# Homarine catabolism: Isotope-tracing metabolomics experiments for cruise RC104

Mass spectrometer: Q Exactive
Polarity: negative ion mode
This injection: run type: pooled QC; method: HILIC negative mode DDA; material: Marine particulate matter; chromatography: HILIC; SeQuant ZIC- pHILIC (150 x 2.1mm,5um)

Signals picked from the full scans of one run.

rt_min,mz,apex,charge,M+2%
21.57,61.017,4.3e4,-,-
21.57,181.072,1.6e4,-,-
21.57,143.915,1.5e4,-,-
21.57,158.908,1.5e4,-,-
21.57,180.041,1.3e4,-,-
21.57,191.975,1.3e4,-,-
21.59,61.001,1.1e5,-,-
21.59,211.280,3.6e4,-,-
21.59,92.966,1.3e4,-,-
21.62,165.018,1.5e4,-,-
21.62,295.887,1.4e4,-,-
21.62,293.176,1.4e4,-,-
21.64,274.922,1.9e4,-,-
21.64,139.014,1.3e4,-,-
21.64,230.068,1.2e4,-,-
21.66,256.911,1.5e4,-,-
21.66,190.951,1.3e4,-,-
21.68,88.003,1.8e4,-,-
21.68,192.972,1.5e4,-,-
21.70,160.964,1.4e4,-,-
21.75,148.112,4.9e4,-,-
21.75,212.026,2.2e4,-,-
21.75,292.923,1.8e4,-,-
21.75,212.123,1.6e4,-,-
21.75,176.065,1.4e4,-,-
21.77,212.131,4.1e4,-,-
21.77,61.036,3.8e4,-,-
21.77,61.017,3.6e4,-,-
21.77,154.980,1.5e4,-,-
21.77,235.121,1.4e4,-,-
21.79,133.040,8.6e4,-,-
21.79,203.928,3.4e4,-,-
21.79,196.062,2.6e4,-,-
21.79,166.957,2.4e4,-,-
21.79,199.073,2.0e4,-,-
21.79,146.046,1.9e4,-,-
21.79,245.914,1.7e4,-,-
21.79,241.084,1.7e4,-,-
21.79,122.043,1.6e4,-,-
21.79,194.056,1.5e4,-,-
21.79,287.389,1.2e4,-,-
21.81,61.115,1.1e5,-,-
21.81,90.008,8.6e4,-,-
21.81,186.078,7.3e4,-,-
21.81,76.987,6.4e4,-,-
21.81,212.873,4.5e4,-,-
21.81,211.281,4.5e4,-,-
21.81,100.998,2.1e4,-,-
21.81,93.027,2.0e4,-,-
21.81,211.073,1.8e4,-,-
21.81,93.000,1.6e4,-,-
21.81,78.958,1.2e4,-,-
21.84,76.003,4.3e4,-,-
21.84,212.016,3.6e4,-,-
21.84,157.011,1.9e4,-,-
21.84,98.948,1.7e4,-,-
21.84,92.974,1.3e4,-,-
21.84,232.924,1.3e4,-,-
21.86,61.998,3.6e4,-,-
21.86,192.963,1.8e4,-,-
21.86,146.096,1.7e4,-,-
21.86,148.062,1.7e4,-,-
21.88,214.933,4.7e4,-,-
21.88,241.907,1.7e4,-,-
21.88,82.048,1.7e4,-,-
21.88,255.100,1.4e4,-,-
21.88,206.162,1.4e4,-,-
21.89,212.018,4.4e4,-,-
21.89,139.061,1.8e4,-,-
21.89,96.019,1.6e4,-,-
21.89,181.072,1.5e4,-,-
21.89,154.025,1.3e4,-,-
21.91,61.003,2.5e4,-,-
21.91,322.862,2.4e4,-,-
21.91,168.077,2.2e4,-,-
21.91,134.054,1.9e4,-,-
21.91,164.057,1.6e4,-,-
21.91,165.018,1.5e4,-,-
21.94,219.088,2.6e4,-,-
21.94,199.062,2.5e4,-,-
21.94,61.036,2.2e4,-,-
21.94,218.104,1.5e4,-,-
21.96,112.998,2.2e4,-,-
21.96,232.084,1.9e4,-,-
21.96,121.003,1.7e4,-,-
21.98,286.888,2.4e4,-,-
21.98,227.057,1.8e4,-,-
21.98,163.050,1.6e4,-,-
21.98,121.059,1.5e4,-,-
21.98,110.036,1.4e4,-,-
21.98,176.065,1.3e4,-,-
22.01,61.014,2.4e4,-,-
22.01,61.026,2.4e4,-,-
22.01,173.977,2.0e4,-,-
22.01,99.925,1.9e4,-,-
22.01,61.003,1.6e4,-,-
22.01,295.887,1.3e4,-,-
22.03,274.922,1.5e4,-,-
22.03,174.041,1.4e4,-,-
22.05,67.029,4.4e4,-,-
22.05,109.003,2.1e4,-,-
22.05,151.070,1.6e4,-,-
22.05,206.068,1.3e4,-,-
22.07,338.896,1.9e4,-,-
22.07,211.062,1.5e4,-,-
22.11,169.051,3.0e4,-,-
22.11,212.133,2.7e4,-,-
22.11,141.965,2.6e4,-,-
22.11,106.048,2.2e4,-,-
22.11,139.014,1.9e4,-,-
22.11,158.054,1.9e4,-,-
22.11,167.045,1.9e4,-,-
22.11,167.057,1.8e4,-,-
22.11,199.170,1.8e4,-,-
22.11,132.039,1.5e4,-,-
22.11,124.059,1.5e4,-,-
22.11,124.039,1.5e4,-,-
22.11,254.901,1.4e4,-,-
22.13,61.017,6.4e4,-,-
22.13,283.880,2.3e4,-,-
22.13,232.896,1.9e4,-,-
22.13,171.138,1.9e4,-,-
22.15,161.082,4.1e4,-,-
22.15,92.013,1.6e4,-,-
22.15,185.046,1.6e4,-,-
22.15,188.939,1.2e4,-,-
22.17,116.034,2.9e4,-,-
22.17,152.082,1.5e4,-,-
22.20,157.011,1.5e4,-,-
22.20,212.950,1.4e4,-,-
22.20,236.914,1.3e4,-,-
22.22,61.036,4.0e4,-,-
22.22,194.952,1.7e4,-,-
22.22,241.907,1.6e4,-,-
22.22,117.091,1.5e4,-,-
22.24,61.002,2.2e4,-,-
22.24,99.007,1.4e4,-,-
22.26,206.162,1.9e4,-,-
22.29,256.947,1.6e4,-,-
22.29,274.881,1.4e4,-,-
22.29,256.236,1.3e4,-,-
22.31,181.958,1.4e4,-,-
22.31,160.948,1.3e4,-,-
22.33,256.911,1.9e4,-,-
22.33,250.948,1.6e4,-,-
22.33,191.975,1.3e4,-,-
22.35,196.935,1.4e4,-,-
22.35,92.974,1.3e4,-,-
22.38,61.036,4.7e4,-,-
22.38,212.133,2.5e4,-,-
22.38,245.914,1.9e4,-,-
22.38,243.100,1.8e4,-,-
22.38,82.048,1.7e4,-,-
22.38,158.955,1.6e4,-,-
22.38,170.046,1.4e4,-,-
22.38,215.093,1.4e4,-,-
22.38,136.039,1.4e4,-,-
22.38,154.980,1.4e4,-,-
22.38,255.100,1.3e4,-,-
22.40,61.018,3.4e4,-,-
22.40,94.040,3.0e4,-,-
22.40,206.068,1.3e4,-,-
22.40,123.066,1.3e4,-,-
22.42,244.903,3.2e4,-,-
22.42,153.983,1.6e4,-,-
22.42,230.068,1.4e4,-,-
22.44,61.115,7.7e4,-,-
22.44,200.957,1.6e4,-,-
22.44,106.047,1.4e4,-,-
22.44,242.105,1.2e4,-,-
22.46,163.050,1.5e4,-,-
22.46,105.935,1.4e4,-,-
22.49,212.055,9.2e4,-,-
22.51,196.062,1.6e4,-,-
22.58,160.953,1.4e4,-,-
22.58,192.972,1.3e4,-,-
22.60,147.019,1.6e4,-,-
22.60,245.914,1.5e4,-,-
22.62,212.017,2.6e4,-,-
22.62,96.996,1.7e4,-,-
22.64,106.048,2.1e4,-,-
22.64,117.091,1.6e4,-,-
22.64,211.067,1.4e4,-,-
22.66,134.046,1.4e4,-,-
22.66,108.032,1.4e4,-,-
22.68,61.001,1.1e5,-,-
22.68,119.048,1.7e4,-,-
22.68,61.005,1.6e4,-,-
22.68,114.985,1.6e4,-,-
22.71,332.903,1.5e4,-,-
22.71,153.983,1.5e4,-,-
22.73,61.017,5.0e4,-,-
22.73,144.019,1.4e4,-,-
22.73,174.041,1.4e4,-,-
22.73,132.039,1.3e4,-,-
22.76,241.084,1.8e4,-,-
22.76,207.052,1.7e4,-,-
22.76,199.170,1.7e4,-,-
22.80,190.942,3.1e4,-,-
22.80,225.089,2.4e4,-,-
